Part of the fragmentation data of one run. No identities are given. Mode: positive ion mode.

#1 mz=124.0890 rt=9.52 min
BEGIN PEAKS
83.047 / 32
105.955 / 100
END PEAKS

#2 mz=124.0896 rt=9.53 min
BEGIN PEAKS
123.042 / 2
123.100 / 4
123.953 / 1
123.986 / 1
124.006 / 2
124.039 / 26
124.062 / 42
124.093 / 100
124.154 / 29
END PEAKS

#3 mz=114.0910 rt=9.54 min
BEGIN PEAKS
113.103 / 23
114.033 / 23
114.080 / 35
114.102 / 100
END PEAKS

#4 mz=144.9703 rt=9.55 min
BEGIN PEAKS
88.033 / 19
103.976 / 27
104.090 / 7
121.938 / 51
121.968 / 72
121.984 / 65
122.007 / 100
130.092 / 32
131.920 / 22
END PEAKS

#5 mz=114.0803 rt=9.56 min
BEGIN PEAKS
114.088 / 100
END PEAKS

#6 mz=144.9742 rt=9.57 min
BEGIN PEAKS
85.066 / 10
103.945 / 22
103.981 / 9
121.953 / 100
121.976 / 35
122.000 / 40
122.030 / 11
122.960 / 7
123.932 / 11
123.956 / 4
131.961 / 21
131.991 / 10
132.029 / 6
END PEAKS

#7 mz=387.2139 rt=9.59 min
BEGIN PEAKS
97.060 / 100
149.121 / 32
157.076 / 78
174.987 / 45
179.140 / 33
183.103 / 64
195.137 / 56
210.029 / 67
223.051 / 45
249.146 / 67
251.028 / 54
256.137 / 47
269.157 / 45
276.128 / 37
299.171 / 34
323.175 / 34
341.203 / 61
351.191 / 50
368.252 / 50
385.209 / 35
385.274 / 90
385.338 / 29
END PEAKS

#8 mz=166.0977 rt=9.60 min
BEGIN PEAKS
124.074 / 74
149.022 / 100
END PEAKS

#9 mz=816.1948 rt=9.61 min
BEGIN PEAKS
101.058 / 13
131.036 / 16
221.083 / 26
239.098 / 45
266.020 / 15
281.050 / 12
281.094 / 15
285.008 / 12
285.062 / 16
299.051 / 23
300.070 / 25
301.045 / 21
355.074 / 100
356.066 / 50
357.060 / 28
357.102 / 16
359.056 / 16
377.074 / 12
429.116 / 13
430.042 / 15
577.102 / 14
813.587 / 20
END PEAKS

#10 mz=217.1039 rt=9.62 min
BEGIN PEAKS
100.039 / 22
134.144 / 36
151.948 / 100
END PEAKS

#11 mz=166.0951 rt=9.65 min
BEGIN PEAKS
148.088 / 44
166.097 / 100
END PEAKS

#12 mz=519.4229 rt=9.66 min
BEGIN PEAKS
92.063 / 35
107.078 / 37
121.100 / 54
139.111 / 34
151.091 / 41
157.089 / 41
189.124 / 52
191.181 / 37
195.135 / 100
223.063 / 42
226.210 / 53
233.183 / 34
267.155 / 31
279.177 / 37
298.277 / 39
299.060 / 33
311.258 / 37
344.979 / 34
345.986 / 33
349.266 / 42
415.020 / 33
517.330 / 78
END PEAKS

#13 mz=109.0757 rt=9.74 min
BEGIN PEAKS
109.077 / 100
END PEAKS

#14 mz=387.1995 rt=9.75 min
BEGIN PEAKS
83.047 / 25
97.060 / 27
124.040 / 18
125.106 / 20
131.076 / 15
167.052 / 12
211.138 / 23
251.032 / 16
253.134 / 42
255.163 / 17
269.133 / 33
300.294 / 16
327.132 / 15
336.182 / 16
339.127 / 16
341.203 / 19
341.266 / 13
385.177 / 38
385.220 / 12
385.256 / 18
385.295 / 33
387.196 / 100
END PEAKS

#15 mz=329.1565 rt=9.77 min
BEGIN PEAKS
123.115 / 17
137.053 / 11
139.074 / 13
163.067 / 12
169.085 / 11
195.104 / 19
200.053 / 15
227.163 / 18
239.158 / 20
253.110 / 14
255.115 / 15
263.226 / 19
265.179 / 16
269.141 / 20
281.896 / 17
282.273 / 18
284.153 / 18
291.226 / 13
327.077 / 12
327.142 / 22
327.303 / 15
329.153 / 100
END PEAKS

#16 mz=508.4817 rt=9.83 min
BEGIN PEAKS
121.102 / 4
142.954 / 4
149.115 / 3
195.094 / 3
226.207 / 100
226.264 / 7
227.188 / 14
227.211 / 16
244.220 / 79
245.157 / 4
245.223 / 8
254.211 / 9
254.239 / 22
255.166 / 3
255.235 / 6
256.160 / 4
272.247 / 16
274.266 / 4
278.145 / 4
282.276 / 4
308.293 / 4
403.337 / 4
END PEAKS

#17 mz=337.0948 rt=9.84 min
BEGIN PEAKS
95.085 / 77
109.095 / 62
114.090 / 33
133.102 / 48
159.083 / 48
161.125 / 57
179.119 / 38
184.161 / 37
209.081 / 49
221.135 / 58
291.287 / 53
296.298 / 35
301.184 / 34
301.292 / 48
317.175 / 53
321.281 / 100
321.304 / 91
335.128 / 64
335.159 / 35
335.192 / 80
335.254 / 30
335.298 / 52
END PEAKS

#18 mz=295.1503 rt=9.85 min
BEGIN PEAKS
115.073 / 22
124.082 / 12
177.081 / 13
179.098 / 13
195.099 / 22
204.075 / 15
235.072 / 17
237.108 / 15
237.137 / 23
277.157 / 14
293.151 / 13
295.152 / 100
END PEAKS

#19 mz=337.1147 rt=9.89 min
BEGIN PEAKS
100.091 / 42
109.100 / 42
115.077 / 70
123.094 / 35
149.129 / 65
163.076 / 51
171.108 / 54
177.182 / 34
183.074 / 34
198.181 / 41
205.135 / 49
221.269 / 47
235.138 / 43
235.273 / 70
237.162 / 46
253.176 / 59
277.302 / 42
279.100 / 61
321.304 / 37
321.342 / 41
335.209 / 100
335.264 / 38
END PEAKS

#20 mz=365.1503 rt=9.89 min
BEGIN PEAKS
87.038 / 83
137.073 / 71
181.104 / 63
217.112 / 34
233.737 / 22
251.816 / 18
267.141 / 100
307.116 / 32
307.146 / 57
307.172 / 37
322.159 / 59
323.193 / 71
345.160 / 61
346.224 / 38
347.139 / 50
348.169 / 23
349.201 / 44
363.127 / 48
363.212 / 39
END PEAKS

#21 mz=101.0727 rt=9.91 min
BEGIN PEAKS
100.089 / 20
100.115 / 21
100.979 / 18
101.007 / 17
101.061 / 81
101.086 / 100
101.140 / 28
END PEAKS

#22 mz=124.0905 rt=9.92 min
BEGIN PEAKS
83.090 / 3
105.935 / 5
105.955 / 2
105.967 / 1
107.072 / 2
124.094 / 100
END PEAKS

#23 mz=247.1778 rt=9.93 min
BEGIN PEAKS
107.066 / 2
124.086 / 100
125.088 / 9
148.086 / 3
165.108 / 5
189.115 / 4
206.139 / 5
END PEAKS

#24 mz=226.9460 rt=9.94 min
BEGIN PEAKS
90.976 / 100
158.966 / 98
159.967 / 4
176.995 / 4
177.013 / 6
178.004 / 4
178.141 / 2
179.008 / 3
184.994 / 8
200.114 / 7
202.975 / 14
203.026 / 5
204.028 / 6
204.994 / 2
END PEAKS

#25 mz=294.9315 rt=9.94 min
BEGIN PEAKS
158.961 / 68
159.115 / 14
190.026 / 18
195.002 / 15
211.088 / 4
212.969 / 22
212.995 / 19
213.108 / 22
217.025 / 16
225.056 / 23
226.951 / 100
227.029 / 21
227.948 / 10
228.952 / 31
236.018 / 6
237.105 / 15
254.143 / 20
254.180 / 20
271.043 / 20
293.141 / 12
END PEAKS

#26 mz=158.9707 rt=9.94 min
BEGIN PEAKS
90.972 / 100
END PEAKS

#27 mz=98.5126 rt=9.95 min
BEGIN PEAKS
77.997 / 49
86.942 / 66
88.009 / 100
90.947 / 46
92.948 / 80
94.949 / 46
97.008 / 12
END PEAKS

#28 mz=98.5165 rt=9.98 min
BEGIN PEAKS
78.001 / 13
87.008 / 100
88.007 / 18
88.923 / 5
90.935 / 3
92.947 / 5
96.005 / 13
97.009 / 20
END PEAKS

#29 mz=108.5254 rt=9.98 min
BEGIN PEAKS
81.932 / 36
87.018 / 49
90.909 / 32
90.958 / 100
98.018 / 91
END PEAKS

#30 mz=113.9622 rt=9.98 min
BEGIN PEAKS
75.932 / 12
84.951 / 22
85.960 / 15
90.945 / 57
90.979 / 13
93.955 / 40
100.010 / 18
100.963 / 25
102.963 / 14
104.957 / 7
108.963 / 100
END PEAKS

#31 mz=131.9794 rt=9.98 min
BEGIN PEAKS
86.094 / 33
86.109 / 28
90.886 / 27
90.921 / 25
91.914 / 12
112.953 / 21
112.989 / 33
113.959 / 100
113.988 / 51
115.959 / 20
119.964 / 20
121.965 / 15
END PEAKS

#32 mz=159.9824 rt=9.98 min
BEGIN PEAKS
90.937 / 15
96.972 / 12
97.980 / 23
100.945 / 17
113.948 / 29
113.976 / 16
114.985 / 20
115.980 / 30
121.123 / 15
124.979 / 18
131.991 / 12
133.987 / 8
134.003 / 13
141.965 / 19
146.962 / 28
146.977 / 19
150.975 / 16
159.980 / 100
END PEAKS

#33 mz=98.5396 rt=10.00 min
BEGIN PEAKS
77.979 / 40
86.978 / 92
87.008 / 100
87.035 / 95
88.031 / 18
90.963 / 38
96.002 / 83
96.047 / 37
97.039 / 85
END PEAKS

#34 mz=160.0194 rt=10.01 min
BEGIN PEAKS
97.934 / 16
97.963 / 23
113.962 / 51
114.986 / 8
125.965 / 16
131.973 / 100
133.987 / 31
134.995 / 29
141.939 / 44
141.957 / 59
END PEAKS

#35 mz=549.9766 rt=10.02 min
BEGIN PEAKS
115.964 / 46
115.998 / 28
133.977 / 73
156.991 / 23
175.994 / 33
184.964 / 44
248.910 / 42
248.946 / 24
250.910 / 40
250.933 / 24
259.953 / 24
266.947 / 24
291.939 / 24
318.997 / 25
319.925 / 41
321.928 / 62
433.910 / 35
433.950 / 27
487.981 / 24
527.030 / 100
527.483 / 25
537.132 / 23
END PEAKS

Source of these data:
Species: Homo sapiens
Instrument: maXis
Preparation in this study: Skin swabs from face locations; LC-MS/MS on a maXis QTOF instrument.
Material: facial skin swab
Treatment: no cleanser (washout, water only)
Time: end of washout, week 4
Study: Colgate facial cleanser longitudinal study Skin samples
